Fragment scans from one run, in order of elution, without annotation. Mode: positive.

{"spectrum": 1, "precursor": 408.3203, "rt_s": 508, "ions": {"148.113": 864,"149.095": 393,"176.105": 847,"178.120": 903,"204.102": 522,"205.098": 376,"206.151": 443,"222.111": 719,"250.178": 999,"321.202": 432}}

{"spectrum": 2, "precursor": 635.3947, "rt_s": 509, "ions": {"269.106": 400,"313.199": 299,"331.218": 332,"377.245": 752,"403.209": 340,"463.226": 404,"575.356": 368,"576.387": 396,"632.406": 999,"633.414": 413}}

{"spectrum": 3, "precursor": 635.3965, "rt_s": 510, "ions": {"269.102": 380,"377.245": 494,"378.258": 431,"463.224": 585,"516.334": 437,"575.355": 733,"576.486": 318,"632.414": 999,"633.424": 800,"633.501": 369}}

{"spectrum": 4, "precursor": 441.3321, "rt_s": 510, "ions": {"109.066": 803,"125.061": 307,"135.048": 340,"159.122": 313,"179.111": 450,"181.048": 999,"189.159": 340,"197.047": 340,"199.056": 450,"209.115": 333}}

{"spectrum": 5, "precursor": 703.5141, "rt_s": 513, "ions": {"355.247": 111,"371.228": 999,"372.230": 442,"373.260": 130,"389.236": 221,"390.236": 135,"431.302": 103,"699.969": 145,"700.475": 144,"700.988": 95}}

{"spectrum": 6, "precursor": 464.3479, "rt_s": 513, "ions": {"125.021": 270,"139.074": 276,"178.897": 297,"232.133": 281,"250.141": 999,"254.136": 265,"306.204": 505,"330.170": 276,"351.178": 364,"352.215": 328}}

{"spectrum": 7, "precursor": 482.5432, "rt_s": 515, "ions": {"142.131": 527,"172.116": 571,"226.254": 560,"249.223": 560,"254.287": 999,"268.311": 845,"353.185": 834,"423.317": 560,"464.521": 692,"465.509": 615}}

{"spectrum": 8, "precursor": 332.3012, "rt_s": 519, "ions": {"123.092": 999,"123.118": 590,"135.092": 817,"144.927": 651,"217.089": 605,"224.133": 605,"227.113": 605,"263.104": 666,"263.146": 621,"273.161": 651}}

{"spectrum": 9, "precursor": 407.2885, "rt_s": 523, "ions": {"123.036": 771,"123.081": 582,"131.083": 531,"186.046": 531,"186.217": 607,"216.136": 531,"279.150": 519,"297.165": 999,"297.202": 632,"405.214": 531}}

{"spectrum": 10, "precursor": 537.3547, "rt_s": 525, "ions": {"202.119": 799,"204.137": 683,"213.074": 999,"267.114": 516,"282.315": 549,"319.192": 458,"425.223": 541,"445.490": 450,"476.315": 633,"535.324": 866}}

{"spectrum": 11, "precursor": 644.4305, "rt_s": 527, "ions": {"115.072": 999,"153.056": 856,"306.182": 856,"309.122": 777,"309.184": 793,"315.234": 745,"366.243": 745,"472.281": 920,"529.401": 777,"584.403": 761}}

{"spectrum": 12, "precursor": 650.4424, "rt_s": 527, "ions": {"309.129": 546,"456.302": 721,"536.306": 536,"568.419": 773,"569.419": 742,"590.404": 937,"591.414": 649,"592.395": 577,"648.419": 999,"648.482": 659}}

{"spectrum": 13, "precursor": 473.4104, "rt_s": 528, "ions": {"141.055": 324,"146.102": 324,"172.112": 422,"183.104": 324,"243.013": 345,"305.091": 422,"361.158": 999,"362.169": 331,"364.201": 331,"385.199": 324}}

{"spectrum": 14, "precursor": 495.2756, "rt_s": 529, "ions": {"111.120": 936,"127.076": 999,"195.107": 777,"217.194": 761,"220.134": 840,"263.091": 777,"287.151": 777,"440.201": 793,"475.412": 761,"493.300": 840}}

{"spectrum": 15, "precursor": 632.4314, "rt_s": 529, "ions": {"188.115": 733,"226.952": 999,"251.091": 699,"266.134": 517,"269.102": 440,"325.169": 824,"569.401": 524,"575.352": 747,"629.457": 461,"629.511": 440}}

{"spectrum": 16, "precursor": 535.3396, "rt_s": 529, "ions": {"109.100": 604,"123.039": 381,"211.072": 402,"244.174": 438,"255.152": 366,"267.138": 446,"321.215": 402,"475.301": 683,"495.259": 582,"533.422": 999}}

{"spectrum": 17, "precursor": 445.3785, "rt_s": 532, "ions": {"105.074": 653,"109.115": 733,"125.065": 733,"137.090": 626,"141.054": 999,"157.067": 599,"182.049": 679,"187.114": 733,"379.252": 612,"443.352": 946}}

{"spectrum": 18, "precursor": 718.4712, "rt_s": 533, "ions": {"279.130": 604,"347.181": 592,"361.212": 558,"365.297": 569,"469.299": 720,"495.933": 592,"635.392": 871,"714.967": 999,"716.408": 616,"716.447": 848}}

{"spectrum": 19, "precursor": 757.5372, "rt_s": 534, "ions": {"226.947": 999,"229.122": 896,"245.136": 982,"273.194": 913,"302.207": 948,"371.234": 964,"375.213": 844,"409.294": 861,"486.851": 913,"640.368": 913}}

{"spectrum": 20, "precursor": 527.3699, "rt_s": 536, "ions": {"75.021": 225,"139.073": 442,"167.070": 297,"183.069": 325,"194.127": 214,"207.063": 999,"225.076": 740,"305.134": 232,"341.369": 221,"524.600": 263}}

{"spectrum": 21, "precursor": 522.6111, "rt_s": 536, "ions": {"109.099": 999,"175.113": 544,"190.121": 633,"225.081": 899,"294.192": 544,"416.265": 533,"506.526": 811,"515.262": 555,"519.331": 533,"520.409": 588}}

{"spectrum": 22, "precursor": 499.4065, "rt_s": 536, "ions": {"109.064": 581,"123.096": 615,"158.963": 999,"177.102": 546,"227.960": 534,"289.222": 488,"397.260": 523,"415.405": 894,"443.296": 720,"485.371": 882}}

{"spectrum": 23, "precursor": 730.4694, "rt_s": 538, "ions": {"109.103": 631,"119.086": 697,"122.095": 645,"186.089": 697,"293.135": 684,"298.155": 750,"311.113": 999,"360.207": 829,"599.357": 802,"671.465": 657}}

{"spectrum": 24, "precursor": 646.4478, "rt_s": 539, "ions": {"205.082": 321,"223.101": 353,"241.106": 321,"320.149": 269,"362.932": 241,"451.256": 293,"475.292": 269,"504.480": 281,"640.246": 233,"644.410": 999}}

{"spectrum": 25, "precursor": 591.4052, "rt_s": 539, "ions": {"123.118": 781,"191.132": 734,"238.113": 858,"261.141": 765,"293.165": 890,"315.123": 968,"319.163": 734,"405.213": 936,"479.260": 999,"540.442": 734}}

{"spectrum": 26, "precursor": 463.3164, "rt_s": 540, "ions": {"147.116": 345,"347.278": 321,"351.012": 302,"351.176": 999,"352.176": 425,"353.189": 469,"423.234": 321,"461.241": 407,"461.267": 444,"461.379": 407}}

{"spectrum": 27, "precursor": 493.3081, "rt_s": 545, "ions": {"137.133": 746,"155.113": 693,"165.169": 626,"166.040": 626,"179.111": 653,"193.080": 613,"220.933": 999,"405.306": 613,"423.224": 639,"491.326": 839}}

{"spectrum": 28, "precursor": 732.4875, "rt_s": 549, "ions": {"184.069": 483,"300.159": 557,"340.192": 467,"365.203": 483,"413.255": 614,"477.321": 450,"672.441": 590,"715.645": 500,"729.513": 803,"730.448": 999}}

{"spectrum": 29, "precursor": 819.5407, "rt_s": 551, "ions": {"226.951": 45,"413.268": 42,"429.239": 999,"430.241": 277,"431.238": 137,"432.237": 49}}

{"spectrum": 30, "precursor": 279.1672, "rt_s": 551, "ions": {"125.009": 182,"149.022": 999,"160.997": 316,"163.000": 264,"187.098": 199,"205.116": 398,"214.023": 246,"223.148": 199,"241.005": 216,"266.147": 221}}

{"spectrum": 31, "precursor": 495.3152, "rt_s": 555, "ions": {"131.090": 999,"148.056": 705,"155.101": 823,"167.072": 705,"288.930": 837,"361.262": 749,"364.302": 720,"373.031": 705,"413.265": 852,"481.285": 705}}

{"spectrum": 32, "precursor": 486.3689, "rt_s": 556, "ions": {"150.034": 71,"207.141": 57,"262.104": 100,"278.214": 55,"374.229": 999,"375.237": 260,"376.238": 68,"465.526": 87,"483.534": 293,"484.537": 191}}

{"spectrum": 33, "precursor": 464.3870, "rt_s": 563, "ions": {"106.067": 188,"121.100": 422,"125.058": 277,"134.097": 234,"148.114": 267,"149.096": 236,"176.107": 567,"194.118": 999,"204.099": 180,"222.114": 491}}

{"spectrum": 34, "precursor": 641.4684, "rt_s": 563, "ions": {"271.178": 114,"297.204": 155,"317.185": 228,"318.174": 86,"335.201": 165,"419.223": 90,"477.319": 999,"478.326": 342,"572.394": 97,"603.141": 84}}

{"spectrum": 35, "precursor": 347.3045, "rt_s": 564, "ions": {"95.084": 440,"105.071": 471,"107.085": 999,"109.097": 392,"119.089": 440,"121.099": 416,"135.118": 599,"147.079": 543,"173.128": 376,"178.171": 384}}

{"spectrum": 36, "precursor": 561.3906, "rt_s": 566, "ions": {"165.098": 347,"237.115": 552,"287.169": 341,"449.241": 629,"558.458": 776,"558.548": 423,"559.366": 564,"559.437": 999,"559.472": 582,"559.482": 347}}

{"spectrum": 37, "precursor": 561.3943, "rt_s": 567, "ions": {"123.119": 602,"136.054": 626,"237.111": 999,"330.890": 602,"345.993": 674,"380.095": 674,"433.268": 650,"558.473": 782,"558.559": 650,"559.465": 818}}

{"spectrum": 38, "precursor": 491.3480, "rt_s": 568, "ions": {"123.091": 585,"246.122": 682,"279.151": 609,"379.212": 585,"380.227": 634,"431.352": 573,"488.409": 877,"489.310": 743,"489.361": 853,"489.410": 999}}

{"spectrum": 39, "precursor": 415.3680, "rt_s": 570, "ions": {"141.048": 726,"151.148": 620,"172.122": 605,"177.161": 620,"199.149": 999,"275.073": 666,"296.334": 726,"307.179": 620,"379.343": 605,"413.331": 620}}

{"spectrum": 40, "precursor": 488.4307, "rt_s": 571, "ions": {"158.966": 460,"216.919": 813,"223.065": 500,"226.953": 999,"235.135": 490,"278.141": 490,"278.181": 460,"374.229": 686,"442.811": 480,"486.390": 706}}

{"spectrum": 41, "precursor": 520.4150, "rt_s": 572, "ions": {"191.104": 161,"233.189": 147,"250.143": 999,"250.191": 126,"251.145": 135,"278.137": 187,"296.147": 158,"408.277": 123,"517.345": 234,"518.351": 118}}

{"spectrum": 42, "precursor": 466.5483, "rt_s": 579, "ions": {"89.120": 708,"95.088": 604,"165.085": 650,"242.282": 999,"243.286": 708,"317.212": 615,"393.177": 615,"463.302": 976,"464.252": 627,"464.305": 813}}

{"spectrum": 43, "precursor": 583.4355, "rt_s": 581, "ions": {"151.073": 85,"161.059": 128,"189.055": 98,"207.066": 201,"211.057": 78,"225.075": 999,"226.084": 129,"243.083": 79,"263.137": 81,"581.379": 184}}

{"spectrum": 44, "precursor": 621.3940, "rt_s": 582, "ions": {"133.089": 787,"194.090": 787,"350.204": 727,"391.301": 712,"519.300": 727,"562.445": 712,"618.519": 878,"619.407": 999,"619.474": 969,"619.765": 787}}

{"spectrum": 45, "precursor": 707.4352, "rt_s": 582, "ions": {"107.071": 333,"181.124": 327,"206.082": 320,"207.108": 333,"235.134": 359,"319.317": 378,"452.524": 346,"624.474": 365,"704.453": 999,"705.465": 756}}

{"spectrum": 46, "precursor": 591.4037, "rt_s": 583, "ions": {"123.114": 294,"211.062": 806,"335.214": 328,"419.236": 458,"517.451": 314,"528.475": 333,"531.369": 999,"532.362": 681,"589.444": 410,"589.523": 357}}

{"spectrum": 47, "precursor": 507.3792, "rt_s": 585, "ions": {"254.282": 528,"281.101": 226,"282.318": 377,"284.292": 260,"286.310": 607,"310.344": 187,"393.228": 344,"394.217": 202,"492.547": 275,"505.336": 999}}

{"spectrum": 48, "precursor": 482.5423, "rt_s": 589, "ions": {"226.257": 65,"254.282": 142,"256.265": 122,"258.276": 53,"441.300": 55,"464.520": 98,"465.526": 51,"479.436": 53,"480.516": 999,"480.818": 46}}

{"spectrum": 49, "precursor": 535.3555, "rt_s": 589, "ions": {"192.207": 539,"254.281": 860,"282.316": 547,"492.554": 999,"497.280": 990,"518.376": 582,"532.392": 565,"533.266": 730,"533.363": 817,"533.447": 625}}

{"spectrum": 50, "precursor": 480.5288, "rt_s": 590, "ions": {"95.086": 303,"113.063": 260,"226.248": 270,"254.285": 999,"255.282": 459,"256.262": 824,"282.312": 294,"345.160": 237,"464.520": 677,"478.536": 473}}

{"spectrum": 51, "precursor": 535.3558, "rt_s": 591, "ions": {"191.176": 612,"265.181": 814,"282.315": 580,"283.193": 653,"284.305": 604,"458.434": 508,"473.361": 935,"492.552": 999,"493.548": 580,"533.372": 628}}

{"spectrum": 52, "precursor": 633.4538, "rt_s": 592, "ions": {"158.962": 508,"226.949": 999,"366.744": 242,"393.176": 298,"446.309": 230,"521.307": 234,"523.337": 306,"630.431": 238,"630.522": 346,"631.421": 230}}

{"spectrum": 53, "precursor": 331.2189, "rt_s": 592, "ions": {"100.090": 881,"109.059": 666,"135.082": 862,"274.118": 548,"276.162": 705,"278.319": 999,"286.854": 666,"295.022": 626,"315.108": 803,"329.265": 705}}

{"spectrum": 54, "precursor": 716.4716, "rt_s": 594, "ions": {"221.160": 375,"226.950": 999,"251.136": 396,"289.212": 396,"466.522": 611,"518.355": 437,"713.343": 402,"713.421": 382,"713.554": 520,"713.612": 388}}

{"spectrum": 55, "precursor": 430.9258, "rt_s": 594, "ions": {"90.984": 142,"95.082": 142,"124.049": 151,"158.963": 986,"164.081": 171,"226.949": 999,"238.147": 177,"345.269": 148,"429.246": 210,"429.333": 383}}

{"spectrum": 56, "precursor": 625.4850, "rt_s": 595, "ions": {"163.075": 213,"181.049": 629,"207.062": 329,"208.074": 182,"209.083": 403,"216.920": 184,"226.950": 241,"235.056": 412,"236.063": 195,"253.070": 999}}

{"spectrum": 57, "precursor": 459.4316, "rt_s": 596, "ions": {"109.101": 366,"205.115": 507,"207.161": 352,"313.201": 380,"393.197": 479,"401.203": 324,"401.267": 457,"457.318": 464,"457.349": 436,"457.404": 999}}

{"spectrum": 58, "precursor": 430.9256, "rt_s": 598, "ions": {"149.026": 429,"158.967": 999,"193.086": 412,"206.126": 377,"289.098": 447,"302.166": 403,"333.161": 412,"373.324": 386,"413.283": 412,"429.287": 692}}

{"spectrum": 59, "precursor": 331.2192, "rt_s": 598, "ions": {"109.110": 592,"119.078": 814,"121.100": 943,"128.957": 666,"177.121": 592,"184.113": 629,"192.194": 851,"240.291": 666,"271.136": 703,"272.176": 999}}

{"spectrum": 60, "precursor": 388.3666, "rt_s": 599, "ions": {"107.082": 545,"108.079": 424,"149.024": 939,"161.056": 434,"251.128": 999,"304.193": 494,"325.180": 444,"329.173": 424,"333.186": 515,"386.348": 525}}

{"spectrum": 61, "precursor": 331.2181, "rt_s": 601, "ions": {"117.075": 955,"184.110": 999,"214.822": 890,"248.109": 782,"259.863": 869,"263.120": 738,"272.159": 869,"275.162": 825,"291.159": 760,"329.194": 738}}

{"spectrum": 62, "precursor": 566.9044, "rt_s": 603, "ions": {"151.158": 109,"226.950": 999,"284.297": 113,"362.927": 203,"377.268": 109,"563.374": 120,"564.374": 220,"565.287": 115,"565.332": 126,"565.399": 122}}

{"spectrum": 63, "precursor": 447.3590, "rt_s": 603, "ions": {"107.967": 337,"149.024": 999,"161.064": 379,"219.141": 400,"223.047": 400,"275.165": 337,"399.252": 344,"445.260": 620,"445.321": 751,"445.367": 923}}

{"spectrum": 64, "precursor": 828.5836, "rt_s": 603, "ions": {"226.949": 999,"269.029": 310,"361.089": 362,"381.186": 431,"385.371": 299,"420.881": 712,"430.919": 747,"437.192": 437,"466.541": 563,"825.701": 391}}

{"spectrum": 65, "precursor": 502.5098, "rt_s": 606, "ions": {"158.965": 494,"193.084": 432,"245.130": 304,"252.878": 396,"415.384": 422,"499.359": 345,"499.440": 366,"499.588": 335,"500.383": 386,"500.514": 999}}

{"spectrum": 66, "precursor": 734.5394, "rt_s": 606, "ions": {"226.952": 547,"260.132": 394,"376.173": 576,"398.367": 416,"423.234": 423,"467.551": 999,"496.324": 408,"603.357": 474,"643.518": 416,"732.557": 474}}

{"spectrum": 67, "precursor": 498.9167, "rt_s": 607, "ions": {"158.963": 999,"207.058": 207,"226.955": 466,"286.312": 203,"371.180": 229,"373.315": 225,"496.316": 387,"496.823": 237,"497.323": 270,"497.415": 357}}

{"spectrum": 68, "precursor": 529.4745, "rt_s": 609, "ions": {"120.994": 220,"135.050": 246,"252.129": 225,"329.140": 230,"333.179": 241,"491.438": 230,"505.332": 225,"509.851": 283,"527.339": 303,"527.442": 999}}

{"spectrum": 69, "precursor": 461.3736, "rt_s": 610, "ions": {"251.093": 584,"277.193": 594,"346.804": 509,"377.299": 556,"403.281": 565,"443.338": 923,"443.385": 518,"458.469": 537,"459.279": 565,"459.413": 999}}

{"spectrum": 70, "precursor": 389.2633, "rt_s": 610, "ions": {"139.074": 411,"148.081": 457,"265.126": 439,"275.165": 467,"296.886": 420,"301.112": 476,"345.090": 392,"345.227": 429,"386.305": 457,"387.237": 999}}

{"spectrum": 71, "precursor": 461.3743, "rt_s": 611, "ions": {"117.084": 519,"207.139": 624,"242.280": 615,"348.267": 471,"388.217": 480,"389.237": 509,"392.267": 471,"444.380": 461,"459.268": 692,"459.417": 999}}

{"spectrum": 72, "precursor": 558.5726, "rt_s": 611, "ions": {"110.106": 753,"191.144": 701,"216.926": 999,"226.954": 869,"319.198": 649,"384.922": 662,"492.285": 740,"502.535": 662,"556.858": 649,"556.995": 714}}

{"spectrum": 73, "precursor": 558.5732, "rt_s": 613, "ions": {"151.077": 524,"177.092": 485,"219.029": 543,"226.955": 999,"226.991": 495,"389.300": 514,"501.464": 456,"525.360": 611,"555.471": 679,"556.477": 728}}

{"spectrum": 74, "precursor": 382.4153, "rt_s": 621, "ions": {"123.083": 99,"124.112": 97,"135.118": 95,"150.098": 95,"158.154": 999,"159.159": 360,"226.955": 105,"251.124": 103,"255.117": 101,"347.260": 105}}

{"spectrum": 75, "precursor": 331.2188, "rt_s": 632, "ions": {"159.114": 697,"194.004": 810,"263.125": 999,"270.761": 716,"275.157": 754,"287.144": 829,"289.161": 659,"316.250": 735,"329.189": 659,"329.305": 773}}

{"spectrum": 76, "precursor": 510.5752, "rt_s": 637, "ions": {"183.069": 533,"235.095": 495,"254.283": 659,"282.318": 679,"421.247": 485,"507.272": 495,"507.330": 776,"508.326": 999,"508.540": 756,"508.578": 805}}

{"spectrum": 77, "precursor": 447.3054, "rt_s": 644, "ions": {"128.963": 576,"149.094": 461,"158.964": 653,"178.989": 567,"261.032": 461,"319.220": 586,"335.171": 615,"445.249": 999,"445.265": 855,"445.345": 672}}

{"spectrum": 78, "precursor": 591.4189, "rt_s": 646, "ions": {"265.181": 306,"279.156": 156,"283.188": 214,"321.194": 159,"367.131": 167,"377.237": 167,"529.433": 237,"588.503": 186,"588.837": 225,"589.446": 999}}

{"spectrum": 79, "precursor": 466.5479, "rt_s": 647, "ions": {"109.103": 426,"123.116": 382,"174.943": 382,"265.168": 417,"336.226": 417,"403.305": 513,"422.380": 400,"434.748": 382,"463.309": 999,"464.309": 669}}

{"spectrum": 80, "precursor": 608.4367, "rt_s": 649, "ions": {"97.100": 657,"166.176": 721,"227.126": 632,"284.286": 999,"447.343": 632,"459.386": 657,"605.342": 734,"605.402": 835,"605.416": 784,"605.746": 620}}

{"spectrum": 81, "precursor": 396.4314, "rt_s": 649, "ions": {"114.090": 57,"126.127": 60,"144.143": 77,"158.154": 258,"172.169": 999,"173.171": 240,"190.182": 57,"261.174": 64,"284.350": 61,"293.156": 57}}

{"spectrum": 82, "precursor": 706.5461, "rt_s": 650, "ions": {"153.051": 829,"163.145": 829,"251.238": 829,"350.234": 999,"362.194": 885,"436.897": 848,"586.435": 848,"653.190": 848,"703.500": 829,"704.515": 905}}

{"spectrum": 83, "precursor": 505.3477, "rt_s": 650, "ions": {"121.106": 494,"123.110": 456,"165.164": 689,"177.090": 485,"293.187": 437,"308.223": 437,"399.307": 407,"415.395": 475,"503.302": 950,"503.372": 999}}

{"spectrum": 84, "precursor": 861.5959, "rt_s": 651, "ions": {"293.172": 718,"311.121": 999,"311.172": 629,"348.151": 516,"352.148": 618,"369.186": 539,"507.132": 618,"801.556": 527,"858.624": 987,"859.649": 808}}

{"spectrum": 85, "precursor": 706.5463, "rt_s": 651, "ions": {"122.098": 893,"155.151": 586,"262.166": 599,"298.311": 599,"301.223": 586,"391.176": 639,"494.576": 852,"594.391": 999,"605.476": 599,"670.450": 612}}

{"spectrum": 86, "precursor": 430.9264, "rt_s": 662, "ions": {"158.965": 999,"171.110": 325,"205.161": 363,"248.169": 305,"249.186": 325,"307.085": 305,"312.294": 395,"357.219": 305,"389.206": 312,"429.226": 420}}

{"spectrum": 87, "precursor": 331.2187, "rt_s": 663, "ions": {"149.134": 819,"157.028": 739,"167.070": 679,"169.876": 879,"243.125": 759,"245.034": 659,"265.778": 659,"283.196": 739,"314.115": 939,"329.134": 999}}

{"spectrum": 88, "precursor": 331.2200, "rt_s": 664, "ions": {"179.067": 897,"179.143": 754,"206.123": 774,"212.237": 815,"215.094": 999,"216.141": 754,"231.118": 979,"240.267": 754,"246.229": 897,"329.195": 795}}

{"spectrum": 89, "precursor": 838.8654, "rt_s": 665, "ions": {"186.120": 307,"226.955": 759,"243.165": 285,"362.930": 770,"430.916": 999,"494.558": 419,"566.891": 960,"702.874": 374,"770.846": 374,"838.876": 346}}

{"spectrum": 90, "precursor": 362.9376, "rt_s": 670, "ions": {"158.964": 999,"191.071": 393,"207.141": 194,"221.122": 194,"226.952": 669,"237.115": 229,"251.131": 214,"361.168": 439,"361.229": 789,"361.274": 739}}

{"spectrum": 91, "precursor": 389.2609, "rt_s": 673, "ions": {"149.027": 675,"222.117": 571,"249.185": 714,"276.126": 610,"287.145": 571,"317.212": 623,"320.228": 623,"363.167": 610,"369.158": 844,"387.236": 999}}

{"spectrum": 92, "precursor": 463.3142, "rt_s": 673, "ions": {"189.088": 388,"226.949": 492,"259.238": 358,"271.152": 365,"372.927": 380,"400.368": 388,"460.311": 373,"461.277": 581,"461.300": 552,"461.344": 999}}

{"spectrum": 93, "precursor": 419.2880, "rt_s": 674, "ions": {"109.101": 697,"193.091": 999,"234.124": 604,"263.175": 604,"361.230": 790,"401.309": 616,"416.424": 697,"417.260": 859,"417.300": 930,"417.422": 732}}

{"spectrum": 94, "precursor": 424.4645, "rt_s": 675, "ions": {"172.172": 888,"185.120": 999,"200.204": 888,"216.079": 925,"251.135": 943,"336.173": 980,"338.373": 888,"355.199": 832,"357.129": 814,"363.207": 906}}

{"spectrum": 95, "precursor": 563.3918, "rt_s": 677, "ions": {"158.964": 325,"226.953": 999,"234.117": 108,"282.314": 113,"520.583": 204,"549.593": 123,"560.498": 113,"561.325": 173,"561.383": 190,"561.447": 131}}

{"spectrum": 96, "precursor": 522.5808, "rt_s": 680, "ions": {"254.250": 81,"270.317": 157,"282.316": 137,"286.313": 129,"410.242": 78,"519.304": 107,"519.369": 107,"519.440": 150,"520.309": 139,"520.581": 999}}

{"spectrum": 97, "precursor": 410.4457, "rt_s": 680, "ions": {"96.059": 529,"158.153": 999,"203.218": 541,"214.219": 541,"223.104": 505,"235.972": 541,"258.150": 553,"270.278": 505,"343.185": 505,"351.227": 517}}

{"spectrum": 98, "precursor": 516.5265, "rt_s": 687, "ions": {"107.962": 812,"137.132": 653,"158.962": 999,"246.114": 746,"293.133": 626,"317.206": 626,"389.191": 653,"405.227": 719,"429.293": 893,"513.389": 826}}

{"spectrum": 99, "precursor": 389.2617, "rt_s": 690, "ions": {"130.157": 494,"149.024": 561,"161.014": 505,"164.076": 528,"251.134": 662,"268.178": 528,"275.192": 584,"291.217": 550,"387.213": 999,"387.243": 640}}

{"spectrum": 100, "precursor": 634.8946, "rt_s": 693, "ions": {"90.979": 134,"158.963": 282,"226.952": 999,"227.961": 161,"335.129": 119,"457.251": 131,"502.874": 116,"543.513": 153,"567.338": 146,"591.734": 119}}

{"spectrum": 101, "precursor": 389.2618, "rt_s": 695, "ions": {"121.104": 977,"137.133": 829,"152.077": 935,"160.978": 999,"180.068": 956,"198.079": 871,"301.174": 829,"331.173": 999,"332.187": 935,"342.267": 935}}

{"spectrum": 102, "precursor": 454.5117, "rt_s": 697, "ions": {"183.061": 227,"212.239": 376,"215.111": 210,"226.251": 651,"227.258": 417,"254.283": 769,"255.107": 210,"282.317": 267,"436.484": 999,"437.489": 263}}

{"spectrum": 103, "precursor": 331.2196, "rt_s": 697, "ions": {"92.062": 859,"111.083": 779,"113.108": 879,"125.063": 719,"153.053": 779,"227.119": 759,"263.120": 739,"265.096": 999,"273.016": 759,"304.272": 739}}

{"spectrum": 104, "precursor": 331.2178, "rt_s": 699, "ions": {"91.054": 687,"98.059": 999,"104.995": 666,"125.018": 646,"155.068": 646,"201.813": 874,"203.115": 999,"234.155": 646,"329.160": 874,"329.189": 916}}

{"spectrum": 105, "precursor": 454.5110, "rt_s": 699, "ions": {"212.233": 166,"226.251": 999,"230.248": 425,"240.267": 225,"254.284": 548,"255.286": 150,"258.277": 146,"282.316": 144,"436.487": 606,"437.492": 146}}

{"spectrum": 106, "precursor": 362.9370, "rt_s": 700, "ions": {"90.976": 114,"123.041": 142,"151.072": 189,"158.963": 999,"226.953": 206,"249.178": 122,"304.147": 142,"361.173": 241,"361.228": 353,"361.266": 465}}

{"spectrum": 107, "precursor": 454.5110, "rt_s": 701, "ions": {"212.237": 133,"226.253": 999,"230.250": 484,"254.284": 944,"255.289": 207,"258.278": 261,"259.285": 210,"324.357": 197,"436.489": 703,"437.484": 250}}

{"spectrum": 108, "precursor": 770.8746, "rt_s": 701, "ions": {"108.083": 115,"226.952": 999,"279.232": 127,"294.936": 141,"362.927": 758,"409.171": 131,"430.910": 490,"430.953": 117,"768.501": 175,"768.617": 160}}

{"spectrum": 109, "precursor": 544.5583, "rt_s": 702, "ions": {"226.961": 983,"265.175": 808,"305.174": 713,"308.157": 793,"363.248": 761,"375.315": 999,"399.359": 777,"433.368": 729,"541.353": 825,"542.361": 904}}

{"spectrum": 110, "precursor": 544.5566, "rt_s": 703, "ions": {"164.932": 752,"226.953": 999,"239.126": 973,"240.976": 623,"285.146": 662,"351.218": 921,"370.866": 636,"431.369": 623,"541.451": 947,"541.484": 908}}

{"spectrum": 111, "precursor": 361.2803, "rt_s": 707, "ions": {"90.975": 370,"158.963": 999,"161.094": 290,"195.087": 247,"229.854": 234,"239.843": 240,"275.163": 265,"291.121": 290,"306.209": 345,"340.358": 253}}

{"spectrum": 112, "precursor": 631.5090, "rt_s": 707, "ions": {"158.966": 185,"179.097": 70,"226.951": 999,"376.254": 93,"519.364": 170,"629.323": 96,"629.367": 113,"629.445": 146,"629.528": 121,"629.889": 75}}

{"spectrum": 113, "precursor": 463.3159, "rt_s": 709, "ions": {"136.032": 363,"191.033": 385,"292.235": 348,"333.275": 363,"348.224": 340,"377.177": 340,"382.199": 340,"461.240": 437,"461.280": 999,"461.360": 910}}

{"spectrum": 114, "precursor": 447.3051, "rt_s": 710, "ions": {"107.965": 528,"188.986": 398,"261.178": 369,"333.216": 398,"421.219": 376,"427.287": 485,"445.247": 543,"445.280": 586,"445.317": 999,"445.372": 593}}

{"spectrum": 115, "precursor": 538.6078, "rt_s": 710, "ions": {"254.285": 999,"477.351": 342,"492.555": 747,"497.280": 368,"520.553": 410,"520.583": 526,"535.300": 436,"536.369": 399,"536.582": 768,"536.620": 399}}

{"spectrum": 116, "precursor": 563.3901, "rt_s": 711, "ions": {"158.965": 279,"226.953": 999,"227.951": 116,"278.179": 107,"282.318": 163,"284.295": 170,"442.043": 144,"561.346": 236,"561.426": 120,"561.458": 159}}

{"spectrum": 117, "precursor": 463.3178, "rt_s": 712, "ions": {"122.077": 485,"123.044": 737,"305.209": 476,"361.272": 569,"362.813": 523,"461.245": 635,"461.274": 999,"461.284": 756,"461.304": 971,"461.350": 793}}

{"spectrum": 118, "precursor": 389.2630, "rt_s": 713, "ions": {"121.102": 534,"123.039": 567,"140.048": 522,"187.075": 511,"188.987": 999,"239.124": 556,"284.165": 601,"331.151": 771,"373.177": 556,"387.205": 658}}

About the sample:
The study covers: Acropora, Porites
Acquired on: maXis
Material: coral or algae tissue disc
Transect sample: C
Method: maXis qTOF positive mode
Setting: Flint island
Extract: 70% methanol
Data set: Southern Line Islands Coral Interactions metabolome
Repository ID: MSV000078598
